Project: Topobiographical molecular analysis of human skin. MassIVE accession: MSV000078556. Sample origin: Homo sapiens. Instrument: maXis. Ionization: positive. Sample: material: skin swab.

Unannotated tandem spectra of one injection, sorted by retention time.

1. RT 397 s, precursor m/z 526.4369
127.1488	11
133.0837	23
177.1127	14
221.1381	12
222.1360	12
228.2370	10
245.1377	10
315.2885	16
317.7063	9
327.2005	29
328.2026	10
509.4056	100
510.4070	32
526.4305	63

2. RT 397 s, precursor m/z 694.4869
133.0835	31
157.1198	30
215.1568	11
233.1773	12
273.1994	13
283.2626	26
291.1920	11
600.4676	92
601.4708	22
675.4581	12
688.4257	10
690.5211	14
692.9680	13
694.4810	100

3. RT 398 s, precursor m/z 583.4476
133.0855	70
169.1939	15
177.1113	60
213.2211	18
221.1362	33
255.2314	14
257.2456	40
258.2476	14
265.1628	17
301.2699	36
302.2755	15
415.2533	41
539.4123	12
583.4414	100

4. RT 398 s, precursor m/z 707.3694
266.1119	3
283.2619	5
284.2667	3
353.2162	4
365.1328	7
587.4133	25
588.4176	11
589.4186	3
606.4254	8
607.4288	6
627.4650	10
628.4716	7
703.5333	4
707.3607	100

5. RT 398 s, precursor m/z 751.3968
133.0824	4
221.1403	3
283.2622	4
353.1601	5
631.4393	27
632.4440	11
633.4433	3
649.4521	8
650.4534	16
651.4581	9
671.4900	7
747.5609	4
748.5729	3
751.3897	100

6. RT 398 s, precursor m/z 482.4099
133.0858	16
134.0881	10
146.0891	8
177.1122	9
183.2113	8
199.1221	11
221.1423	11
271.2645	8
283.1758	63
315.2832	8
465.3789	100
466.3799	23
467.3788	10
482.4028	25

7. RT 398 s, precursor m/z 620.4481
133.0877	4
208.0603	5
214.0477	4
221.1375	5
222.1421	6
269.1758	4
279.8347	5
283.2587	12
284.2650	5
309.1537	4
505.3408	5
539.4103	5
573.9128	4
620.4415	100

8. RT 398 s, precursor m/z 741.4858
133.0849	10
177.1083	6
199.1221	6
233.0611	6
269.2422	6
283.2634	20
284.2637	6
508.5096	6
627.4750	6
644.4946	100
645.4954	27
646.4987	10
649.4479	89
739.5014	6

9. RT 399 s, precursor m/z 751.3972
257.2441	6
283.2661	13
631.4382	43
632.4433	8
633.4420	7
649.4506	13
650.4551	13
651.4566	16
652.4604	7
671.4953	8
672.4859	7
747.5638	8
748.5623	11
751.3876	100

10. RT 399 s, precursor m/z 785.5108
114.1394	6
133.0835	6
283.2609	9
284.2622	8
413.1938	9
414.1943	9
488.8206	6
688.5212	74
689.5195	33
690.5112	13
693.4766	100
773.5562	6
783.0035	7
783.4902	7

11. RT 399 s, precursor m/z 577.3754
121.0988	6
123.0406	5
133.0807	8
213.1470	6
266.1736	6
283.2631	6
298.2540	5
376.2457	5
480.8053	5
523.8550	10
533.3268	7
541.3389	5
575.4133	100
577.3740	38

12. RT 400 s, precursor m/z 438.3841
117.0915	6
131.0691	6
133.0852	16
134.0839	7
139.1472	7
149.0259	6
177.1080	22
195.1212	7
239.1470	82
240.1518	18
271.2674	17
421.3512	100
422.3543	26
423.3613	8

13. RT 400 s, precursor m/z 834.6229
190.1224	5
221.1370	5
283.2601	19
284.2727	5
309.1921	5
385.2925	7
719.4935	5
733.5341	5
737.5011	42
738.5134	11
739.5035	5
817.5911	9
827.0314	6
834.6130	100

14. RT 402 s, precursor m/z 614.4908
115.1107	6
133.0863	6
173.1510	15
221.1324	7
231.1912	7
283.2648	12
284.2708	5
309.1867	7
337.1010	7
338.1051	7
415.2505	11
597.4523	27
598.4660	15
614.4816	100

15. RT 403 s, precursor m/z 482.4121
133.0851	23
161.1176	6
177.1130	11
178.1083	6
221.1334	6
271.2630	9
283.1734	45
284.1779	15
285.1810	11
315.2826	17
399.3023	6
465.3778	100
466.3809	21
467.3804	12

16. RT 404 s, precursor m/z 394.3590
99.0395	7
108.0894	7
133.0842	25
149.0241	7
150.0321	8
177.1102	11
195.1217	100
196.1261	12
209.1196	8
325.2311	7
353.1675	11
377.3234	73
378.3268	17
392.1477	7

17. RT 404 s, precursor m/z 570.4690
133.0851	26
177.1115	42
221.1381	19
255.2290	10
271.2574	17
283.1737	10
283.2618	27
316.2917	10
371.2236	47
465.3715	9
503.2993	10
553.4282	100
554.4327	38
555.4359	10

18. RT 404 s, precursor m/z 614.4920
133.0844	26
177.1106	30
221.1362	11
265.1605	10
271.2598	14
283.2610	28
309.1874	14
315.2881	12
325.1902	12
371.2245	9
415.2513	26
416.2585	9
597.4562	100
598.4577	42

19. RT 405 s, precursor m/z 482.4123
108.0852	4
133.0856	12
177.1100	12
183.2100	6
239.1471	4
254.1326	5
283.1730	56
284.1781	12
292.2240	4
315.2869	8
399.3031	7
465.3777	100
466.3767	29
467.3816	5

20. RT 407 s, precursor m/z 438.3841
133.0864	20
151.0945	6
177.1110	10
221.1346	7
222.1378	4
239.1472	76
240.1534	17
241.1563	6
271.2576	7
355.2800	18
356.2817	23
421.3504	100
422.3554	27
423.3592	10

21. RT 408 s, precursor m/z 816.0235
131.0677	5
133.0856	10
177.1100	5
255.2322	9
283.2620	100
284.2646	24
349.1829	5
415.2494	5
437.2340	6
481.2688	6
499.3560	7
813.5369	53
814.0397	53
816.0173	69

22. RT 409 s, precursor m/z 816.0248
133.0843	25
177.1103	6
243.1183	7
255.2307	26
256.2344	8
261.1295	6
283.2617	100
284.2647	29
525.2822	7
805.0261	8
805.5216	8
813.5383	69
814.0393	48
816.0128	70

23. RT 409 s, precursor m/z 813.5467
133.0839	20
177.1123	7
255.2312	29
256.2358	5
283.1711	5
283.2626	100
284.2644	20
349.1838	4
437.2306	8
481.2616	4
805.0201	8
805.5279	6
811.5187	5
813.5361	77

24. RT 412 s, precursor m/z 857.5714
133.0852	14
137.0584	3
155.0666	4
177.1094	8
255.2318	6
269.1331	3
283.2623	100
284.2661	17
349.1834	4
393.2044	4
525.2906	4
683.9408	4
849.5413	3
857.5617	55

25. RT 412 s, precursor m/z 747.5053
133.0851	16
199.0912	4
283.2627	100
284.2654	34
331.1748	6
393.2027	5
437.2337	5
481.2657	7
636.4366	5
738.9783	10
739.4822	8
740.0015	5
741.4456	4
747.5001	51

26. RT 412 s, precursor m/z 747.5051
133.0854	11
134.0894	4
243.1199	5
283.1724	4
283.2618	100
284.2656	13
437.2371	8
525.2867	4
738.9847	8
739.4865	6
739.9702	4
741.4636	8
745.4163	4
747.4958	58

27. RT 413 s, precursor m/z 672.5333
116.1148	23
117.0903	18
133.0842	22
173.1520	100
184.0782	17
231.1941	77
232.2009	23
283.2611	56
284.2617	16
289.2310	37
349.2560	16
655.4958	62
656.5062	26
657.5202	20

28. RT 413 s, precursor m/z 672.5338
115.1108	8
117.0899	6
173.1521	27
174.1552	4
231.1948	16
232.1993	4
233.1733	9
283.2633	11
284.2675	4
289.2358	10
347.2797	3
655.4975	20
656.4983	5
672.5240	100

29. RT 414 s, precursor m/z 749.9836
133.0847	14
177.1102	8
283.2622	100
284.2635	19
285.2706	5
738.9835	10
739.4818	5
741.9643	7
742.4602	5
746.5626	5
747.4986	43
747.5620	8
748.0006	33
749.9742	79

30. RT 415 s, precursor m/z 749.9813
133.0831	17
177.1109	5
239.1483	4
283.2620	100
284.2631	25
311.2937	4
393.2121	4
739.4849	9
741.4751	6
746.5645	10
747.4986	39
747.5598	11
747.9985	38
749.9755	56
